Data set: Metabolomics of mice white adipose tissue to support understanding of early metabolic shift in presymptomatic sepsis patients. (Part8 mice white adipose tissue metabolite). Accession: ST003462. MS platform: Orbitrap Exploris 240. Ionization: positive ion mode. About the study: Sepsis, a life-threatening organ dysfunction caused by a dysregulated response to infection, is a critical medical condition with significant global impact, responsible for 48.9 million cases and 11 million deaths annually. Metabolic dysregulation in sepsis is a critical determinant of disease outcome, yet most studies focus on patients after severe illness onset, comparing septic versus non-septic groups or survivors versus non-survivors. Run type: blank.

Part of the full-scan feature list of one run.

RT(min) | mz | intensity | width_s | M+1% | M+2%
6.96 | 177.112 | 1.1e5 | 3 | - | -
6.96 | 159.102 | 9.0e4 | 11 | - | -
6.96 | 243.122 | 8.8e4 | 11 | - | -
6.96 | 103.075 | 7.5e4 | 8 | - | -
6.96 | 198.149 | 6.8e4 | 10 | - | -
6.96 | 114.066 | 6.1e4 | 10 | - | -
6.96 | 132.102 | 5.9e4 | 7 | - | -
6.97 | 453.344 | 4.3e5 | 3 | 27 | -
6.97 | 933.464 | 1.8e5 | 5 | - | -
6.97 | 933.345 | 1.5e5 | 3 | - | -
6.97 | 281.196 | 1.4e5 | 7 | - | -
6.97 | 151.075 | 8.8e4 | 7 | - | -
6.97 | 936.638 | 7.1e4 | 3 | - | -
6.97 | 166.086 | 5.1e4 | 7 | - | -
6.98 | 933.404 | 1.9e5 | 4 | - | -
6.98 | 784.490 | 1.3e5 | 3 | - | -
6.98 | 933.522 | 1.3e5 | 3 | - | -
7.00 | 826.935 | 2.4e5 | 4 | - | -
7.00 | 242.223 | 2.3e5 | 2 | - | -
7.00 | 342.189 | 2.0e5 | 3 | - | -
7.00 | 763.403 | 2.0e5 | 4 | - | -
7.00 | 826.768 | 1.9e5 | 2 | 97 | -
7.00 | 763.325 | 1.7e5 | 3 | - | -
7.00 | 763.172 | 1.5e5 | 3 | - | -
7.00 | 826.683 | 1.3e5 | 3 | 93 | -
7.00 | 214.144 | 8.2e4 | 6 | - | -
7.01 | 277.128 | 3.6e5 | 3 | - | -
7.01 | 252.207 | 3.1e5 | 3 | - | -
7.01 | 299.110 | 2.5e5 | 3 | - | -
7.01 | 294.155 | 2.4e5 | 2 | - | -
7.01 | 426.213 | 2.4e5 | 3 | - | -
7.01 | 240.121 | 1.6e5 | 3 | - | -
7.01 | 826.851 | 1.5e5 | 3 | 79 | -
7.01 | 352.160 | 8.5e4 | 3 | - | -
7.01 | 155.070 | 8.4e4 | 7 | - | -
7.01 | 460.312 | 8.2e4 | 3 | - | -
7.01 | 96.044 | 5.5e4 | 9 | - | -
7.01 | 308.936 | 5.5e4 | 9 | - | -
7.01 | 448.291 | 4.3e4 | 3 | - | -
7.02 | 227.212 | 3.3e5 | 3 | - | -
7.02 | 195.099 | 3.0e5 | 3 | - | -
7.02 | 294.215 | 2.8e5 | 3 | - | -
7.02 | 175.096 | 1.2e5 | 3 | - | -
7.02 | 197.078 | 9.7e4 | 3 | - | -
7.02 | 157.086 | 9.5e4 | 7 | - | -
7.02 | 189.112 | 7.6e4 | 7 | - | -
7.02 | 248.900 | 6.6e4 | 11 | - | -
7.02 | 203.128 | 6.4e4 | 5 | - | -
7.03 | 209.041 | 2.0e5 | 3 | - | -
7.03 | 116.107 | 1.8e5 | 6 | - | -
7.03 | 225.110 | 1.1e5 | 65 | - | -
7.03 | 144.066 | 9.3e4 | 188 | - | -
7.03 | 203.080 | 6.0e4 | 10 | - | -
7.03 | 148.097 | 5.6e4 | 8 | - | -
7.04 | 212.176 | 3.9e5 | 3 | - | -
7.04 | 266.223 | 2.6e5 | 2 | - | -
7.04 | 143.118 | 1.1e5 | 3 | - | -
7.04 | 249.170 | 9.9e4 | 4 | - | -
7.04 | 115.037 | 9.3e4 | 74 | - | -
7.04 | 72.044 | 8.1e4 | 99 | - | -
7.04 | 90.091 | 8.1e4 | 92 | - | -
7.04 | 251.126 | 6.8e4 | 7 | - | -
7.04 | 83.049 | 5.3e4 | 6 | - | -
7.04 | 271.153 | 4.6e4 | 5 | - | -
7.05 | 141.091 | 2.8e5 | 19 | - | -
7.05 | 158.118 | 2.2e5 | 4 | - | -
7.05 | 213.110 | 1.8e5 | 5 | - | -
7.05 | 181.084 | 1.1e5 | 3 | - | -
7.05 | 231.159 | 8.0e4 | 6 | - | -
7.05 | 294.118 | 7.1e4 | 3 | - | -
7.05 | 70.065 | 6.1e4 | 5 | - | -
7.05 | 71.049 | 5.4e4 | 10 | - | -
7.05 | 168.102 | 4.6e4 | 7 | - | -
7.06 | 123.080 | 1.8e5 | 38 | - | -
7.06 | 271.115 | 1.0e5 | 9 | - | -
7.06 | 228.159 | 1.0e5 | 3 | - | -
7.06 | 325.222 | 9.2e4 | 4 | - | -
7.06 | 221.138 | 8.7e4 | 5 | - | -
7.06 | 342.249 | 7.3e4 | 5 | - | -
7.06 | 230.183 | 5.6e4 | 11 | - | -
7.07 | 453.344 | 4.4e5 | 3 | - | -
7.07 | 339.228 | 1.6e5 | 3 | - | -
7.07 | 86.060 | 6.6e4 | 9 | - | -
7.07 | 207.138 | 4.4e4 | 4 | - | -
7.07 | 180.102 | 4.0e4 | 3 | - | -
7.09 | 845.966 | 2.2e5 | 5 | - | -
7.09 | 846.067 | 2.1e5 | 3 | - | -
7.09 | 769.061 | 1.7e5 | 3 | - | -
7.09 | 69.070 | 9.3e4 | 19 | - | -
7.09 | 209.154 | 6.8e4 | 7 | - | -
7.09 | 940.072 | 6.7e4 | 3 | - | -
7.09 | 846.567 | 6.4e4 | 3 | - | -
7.10 | 846.167 | 2.1e5 | 5 | - | -
7.10 | 566.428 | 1.9e5 | 3 | - | -
7.10 | 769.336 | 1.8e5 | 4 | - | -
7.10 | 769.152 | 1.7e5 | 3 | - | -
7.10 | 769.243 | 1.5e5 | 3 | - | -
7.10 | 769.425 | 1.2e5 | 3 | - | -
7.10 | 768.968 | 1.1e5 | 3 | - | -
7.10 | 199.133 | 9.7e4 | 16 | - | -
7.10 | 279.102 | 4.4e4 | 4 | - | -
7.11 | 167.107 | 4.2e5 | 40 | - | -
7.11 | 245.138 | 3.4e5 | 3 | - | -
7.11 | 185.117 | 2.8e5 | 18 | - | -
7.11 | 285.131 | 1.7e5 | 3 | - | -
7.11 | 386.275 | 1.1e5 | 5 | - | -
7.11 | 149.096 | 6.7e4 | 11 | - | -
7.11 | 255.158 | 6.2e4 | 7 | - | -
7.11 | 705.306 | 6.0e4 | 3 | - | -
7.11 | 142.123 | 5.4e4 | 6 | - | -
7.11 | 267.121 | 5.4e4 | 5 | - | -
7.12 | 306.155 | 2.8e5 | 3 | - | -
7.12 | 343.137 | 2.0e5 | 3 | - | -
7.12 | 311.110 | 1.4e5 | 2 | - | -
7.12 | 229.107 | 1.2e5 | 3 | - | -
7.12 | 236.072 | 9.8e4 | 63 | - | -
7.12 | 131.961 | 8.9e4 | 136 | - | -
7.13 | 184.133 | 2.3e5 | 4 | - | -
7.13 | 116.986 | 1.5e5 | 74 | - | -
7.13 | 378.813 | 7.1e4 | 16 | - | -
7.13 | 258.170 | 7.0e4 | 11 | - | -
7.14 | 301.162 | 3.0e5 | 3 | - | -
7.14 | 277.141 | 3.0e5 | 3 | - | -
7.14 | 269.136 | 2.9e5 | 4 | - | -
7.14 | 846.264 | 1.7e5 | 5 | - | -
7.14 | 144.175 | 1.4e5 | 3 | - | -
7.14 | 85.065 | 1.2e5 | 42 | - | -
7.14 | 246.170 | 9.9e4 | 4 | - | -
7.14 | 287.149 | 9.5e4 | 18 | - | -
7.14 | 419.316 | 7.4e4 | 15 | - | -
7.15 | 241.141 | 4.3e5 | 4 | - | -
7.15 | 168.138 | 2.2e5 | 5 | - | -
7.15 | 128.107 | 2.1e5 | 5 | - | -
7.15 | 187.133 | 1.7e5 | 6 | - | -
7.15 | 83.060 | 1.2e5 | 80 | - | -
7.15 | 282.883 | 1.1e5 | 5 | - | -
7.15 | 102.128 | 1.1e5 | 78 | - | -
7.15 | 240.158 | 1.0e5 | 4 | - | -
7.15 | 119.086 | 8.9e4 | 17 | - | -
7.15 | 284.295 | 6.7e4 | 5 | - | -
7.16 | 169.122 | 3.6e5 | 6 | - | -
7.16 | 186.149 | 3.4e5 | 3 | - | -
7.16 | 211.133 | 2.3e5 | 55 | - | -
7.16 | 81.070 | 2.1e5 | 5 | - | -
7.16 | 208.131 | 1.8e5 | 4 | - | -
7.16 | 113.096 | 1.6e5 | 9 | - | -
7.16 | 196.170 | 1.3e5 | 104 | - | -
7.16 | 430.301 | 1.2e5 | 3 | - | -
7.16 | 460.780 | 9.3e4 | 27 | - | -
7.16 | 454.767 | 6.1e4 | 13 | - | -
7.17 | 107.085 | 4.4e5 | 7 | - | -
7.17 | 191.104 | 2.8e5 | 4 | - | -
7.17 | 163.075 | 2.3e5 | 4 | - | -
7.17 | 97.065 | 1.3e5 | 53 | - | -
7.17 | 141.102 | 1.2e5 | 63 | - | -
7.17 | 213.112 | 7.9e4 | 5 | - | -
7.17 | 327.008 | 7.4e4 | 14 | - | -
7.17 | 300.202 | 6.9e4 | 15 | - | -
7.19 | 321.131 | 1.2e5 | 3 | - | -
7.20 | 621.393 | 4.2e5 | 3 | 65 | -
7.20 | 333.300 | 1.0e5 | 152 | - | -
7.21 | 434.275 | 2.8e5 | 3 | - | -
7.21 | 643.908 | 2.4e5 | 3 | - | -
7.21 | 157.134 | 2.1e5 | 3 | - | -
7.21 | 320.170 | 1.8e5 | 3 | - | -
7.21 | 245.100 | 1.6e5 | 68 | - | -
7.21 | 111.117 | 9.5e4 | 13 | - | -
7.21 | 88.112 | 8.1e4 | 43 | - | -
7.21 | 152.107 | 6.6e4 | 5 | - | -
7.22 | 233.115 | 4.0e5 | 3 | - | -
7.22 | 117.091 | 3.3e5 | 6 | - | -
7.22 | 207.159 | 2.8e5 | 6 | - | -
7.22 | 215.128 | 2.7e5 | 3 | - | -
7.22 | 449.624 | 1.7e5 | 3 | - | -
7.22 | 197.117 | 1.6e5 | 15 | - | -
7.22 | 207.099 | 1.5e5 | 5 | - | -
7.22 | 139.112 | 1.5e5 | 12 | - | -
7.22 | 304.175 | 1.5e5 | 186 | - | -
7.22 | 308.900 | 1.2e5 | 61 | - | -
7.22 | 255.122 | 9.9e4 | 5 | - | -
7.22 | 139.075 | 9.5e4 | 54 | - | -
7.22 | 267.925 | 9.2e4 | 23 | - | -
7.22 | 149.096 | 8.6e4 | 3 | - | -
7.22 | 283.263 | 7.7e4 | 82 | - | -
7.23 | 665.419 | 3.7e5 | 3 | - | -
7.23 | 687.433 | 2.7e5 | 3 | - | -
7.23 | 382.837 | 1.4e5 | 30 | - | -
7.23 | 175.133 | 1.3e5 | 4 | - | -
7.23 | 180.102 | 1.3e5 | 3 | - | -
7.23 | 257.137 | 1.0e5 | 5 | - | -
7.23 | 279.102 | 1.0e5 | 6 | - | -
7.23 | 205.086 | 9.5e4 | 15 | - | -
7.23 | 298.877 | 8.3e4 | 43 | - | -
7.23 | 228.196 | 8.3e4 | 4 | - | -
7.23 | 329.005 | 6.8e4 | 5 | - | -
7.24 | 101.060 | 4.1e5 | 5 | - | -
7.24 | 709.446 | 2.4e5 | 3 | - | -
7.24 | 246.206 | 2.1e5 | 3 | - | -
7.24 | 235.154 | 2.0e5 | 4 | - | -
7.24 | 131.107 | 1.5e5 | 4 | - | -
